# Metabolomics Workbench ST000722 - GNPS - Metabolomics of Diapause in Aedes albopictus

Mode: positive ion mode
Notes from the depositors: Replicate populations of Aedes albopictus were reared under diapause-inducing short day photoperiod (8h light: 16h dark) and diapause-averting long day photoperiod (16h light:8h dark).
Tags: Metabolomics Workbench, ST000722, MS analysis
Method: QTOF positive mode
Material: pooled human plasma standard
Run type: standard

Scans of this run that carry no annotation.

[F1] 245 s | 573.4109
strong (>30%): 59.0626 119.0841 133.1004 161.1302 182.0793 295.2233 301.2155 415.2764 538.4534 556.4291 556.4924
medium (5-30%): 426.3231 571.6148

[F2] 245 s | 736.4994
strong (>30%): 345.1413 413.2616
medium (5-30%): 59.0646 184.0653 391.2792 398.2886 399.3145

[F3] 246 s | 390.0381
strong (>30%): 311.2850 341.3052 355.2195 355.2834 355.3313 373.3168
medium (5-30%): 101.0641 112.0449 129.0549 149.0210 346.0082 373.3258
weak (<5%): 111.0395 111.0916

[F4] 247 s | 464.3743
strong (>30%): 74.0984 464.3769
medium (5-30%): 343.0272 355.0638 429.3643 446.3895 447.1094
weak (<5%): 175.1046 209.0465 223.0648 281.0442 357.0827 405.3655 429.0884

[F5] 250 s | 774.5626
strong (>30%): 756.5491 774.5599
medium (5-30%): 184.0726

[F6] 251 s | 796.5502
strong (>30%): 778.5308 796.5422
medium (5-30%): 184.0725
weak (<5%): 613.4807 737.4677

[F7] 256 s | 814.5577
strong (>30%): 814.5579
medium (5-30%): 184.0721 796.5417
weak (<5%): 634.4027 674.4373

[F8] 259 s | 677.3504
strong (>30%): 617.1772 677.3456
medium (5-30%): 59.0630
weak (<5%): 579.5264 616.1794 617.4430 619.4030

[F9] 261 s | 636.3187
strong (>30%): 619.2935
medium (5-30%): 589.2844 636.3210
weak (<5%): 563.2397

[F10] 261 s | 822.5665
strong (>30%): 804.5488 822.5581
medium (5-30%): 184.0725
weak (<5%): 763.4803

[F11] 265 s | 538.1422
strong (>30%): 207.0313 223.0626 281.0503 521.1167 538.1445
medium (5-30%): 297.0832 299.0620 397.3687 415.0351 503.1089
weak (<5%): 520.3815

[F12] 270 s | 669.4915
strong (>30%): 669.4894
medium (5-30%): 486.4256 610.4213
weak (<5%): 667.3415
